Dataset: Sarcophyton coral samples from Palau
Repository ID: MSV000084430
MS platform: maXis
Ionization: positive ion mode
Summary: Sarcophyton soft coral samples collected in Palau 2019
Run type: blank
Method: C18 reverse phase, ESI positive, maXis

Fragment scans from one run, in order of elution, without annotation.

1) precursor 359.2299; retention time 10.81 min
90.9445 Th, 5
141.0657 Th, 3
158.9389 Th, 4
176.1185 Th, 3
187.0155 Th, 3
315.1875 Th, 5
343.1777 Th, 4
357.1916 Th, 21
359.2294 Th, 100

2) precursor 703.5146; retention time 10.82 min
90.9446 Th, 1
135.0901 Th, 1
158.9409 Th, 1
190.1012 Th, 1
226.9313 Th, 2
245.1086 Th, 1
276.1492 Th, 1
286.1296 Th, 1
304.1450 Th, 1
322.1574 Th, 2
323.1574 Th, 1
350.1519 Th, 1
351.1495 Th, 1
367.1247 Th, 1
405.1774 Th, 1
409.3841 Th, 1
434.2802 Th, 1
435.2866 Th, 1
439.1880 Th, 1
462.2789 Th, 2
463.2930 Th, 1
479.2565 Th, 4
480.2565 Th, 1
480.2931 Th, 1
481.2661 Th, 1
495.2604 Th, 1
546.4180 Th, 1
551.3238 Th, 1
591.3878 Th, 16
592.3859 Th, 5
593.3857 Th, 1
607.3879 Th, 1
608.3856 Th, 1
701.5491 Th, 1
703.5150 Th, 100

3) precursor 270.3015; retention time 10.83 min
83.0517 Th, 3
97.0700 Th, 2
102.0964 Th, 2
109.0678 Th, 2
172.0650 Th, 2
186.2002 Th, 36
187.2023 Th, 5
204.0372 Th, 3
226.2377 Th, 14
227.2407 Th, 4
230.1322 Th, 2
270.3011 Th, 100

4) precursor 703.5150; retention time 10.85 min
158.9390 Th, 1
226.9352 Th, 1
286.1281 Th, 1
304.1459 Th, 1
322.1541 Th, 1
350.1541 Th, 1
367.1259 Th, 1
461.2483 Th, 1
462.2791 Th, 1
479.2568 Th, 4
480.2546 Th, 1
591.3860 Th, 16
592.3898 Th, 6
593.3943 Th, 2
703.5148 Th, 100

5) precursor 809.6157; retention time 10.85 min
223.0739 Th, 1
226.9353 Th, 1
279.0718 Th, 1
297.0872 Th, 1
527.3563 Th, 2
807.7180 Th, 1
809.6158 Th, 100

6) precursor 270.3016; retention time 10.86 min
85.0689 Th, 3
100.0750 Th, 2
102.0963 Th, 3
132.9601 Th, 3
184.1911 Th, 2
186.2005 Th, 42
187.2080 Th, 2
204.0426 Th, 3
226.2364 Th, 15
227.2366 Th, 3
254.2330 Th, 2
268.2470 Th, 4
270.3020 Th, 100

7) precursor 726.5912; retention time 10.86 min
135.0508 Th, 5
158.9396 Th, 6
163.0500 Th, 10
172.9950 Th, 4
181.0282 Th, 35
181.0630 Th, 4
182.0288 Th, 4
191.0487 Th, 3
207.0435 Th, 9
209.0622 Th, 19
216.9041 Th, 4
226.9349 Th, 8
235.0434 Th, 23
253.0546 Th, 100
254.0598 Th, 19
269.0890 Th, 3
271.0640 Th, 10
281.1287 Th, 6
299.1344 Th, 4
309.1216 Th, 21
327.1303 Th, 23
328.1380 Th, 4
346.2663 Th, 3
353.1834 Th, 3
354.8865 Th, 4
354.9189 Th, 3
439.2567 Th, 6
551.3926 Th, 5
587.5394 Th, 4
655.5797 Th, 3
685.4337 Th, 40
686.4349 Th, 20
687.4417 Th, 9
688.4415 Th, 3
723.4800 Th, 4
726.5815 Th, 5

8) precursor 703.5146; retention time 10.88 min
226.9340 Th, 1
322.1546 Th, 1
350.1527 Th, 1
367.1260 Th, 1
434.2813 Th, 1
461.2479 Th, 1
462.2812 Th, 1
479.2585 Th, 5
480.2598 Th, 1
535.3232 Th, 1
591.3867 Th, 17
592.3905 Th, 8
593.3969 Th, 2
703.5147 Th, 100

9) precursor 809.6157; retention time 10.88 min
226.9344 Th, 1
527.3594 Th, 2
528.3552 Th, 1
809.6163 Th, 100

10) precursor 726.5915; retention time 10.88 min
158.9423 Th, 8
163.0518 Th, 25
181.0273 Th, 32
181.0638 Th, 6
191.0456 Th, 8
207.0422 Th, 4
209.0646 Th, 24
210.0660 Th, 4
216.9049 Th, 13
226.9340 Th, 4
235.0442 Th, 12
236.0408 Th, 6
253.0545 Th, 100
254.0623 Th, 12
255.0652 Th, 5
309.1209 Th, 12
310.1259 Th, 5
319.1731 Th, 5
320.8524 Th, 4
327.1353 Th, 21
328.1383 Th, 4
383.1922 Th, 5
407.1978 Th, 4
491.0269 Th, 4
551.3950 Th, 4
685.4382 Th, 59
686.4424 Th, 28
687.4379 Th, 5
723.3738 Th, 5
723.5082 Th, 5
723.5784 Th, 4
726.5826 Th, 4

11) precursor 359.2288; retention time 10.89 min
90.9430 Th, 6
137.1081 Th, 5
143.0014 Th, 5
158.9405 Th, 7
159.0570 Th, 7
226.9337 Th, 6
357.1475 Th, 4
357.1911 Th, 18
359.2314 Th, 100

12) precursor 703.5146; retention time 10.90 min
226.9320 Th, 1
367.1255 Th, 1
434.2810 Th, 1
461.2527 Th, 1
479.2544 Th, 3
480.2624 Th, 2
551.3306 Th, 1
591.3855 Th, 15
592.3879 Th, 6
593.3875 Th, 1
647.4431 Th, 1
703.5137 Th, 100
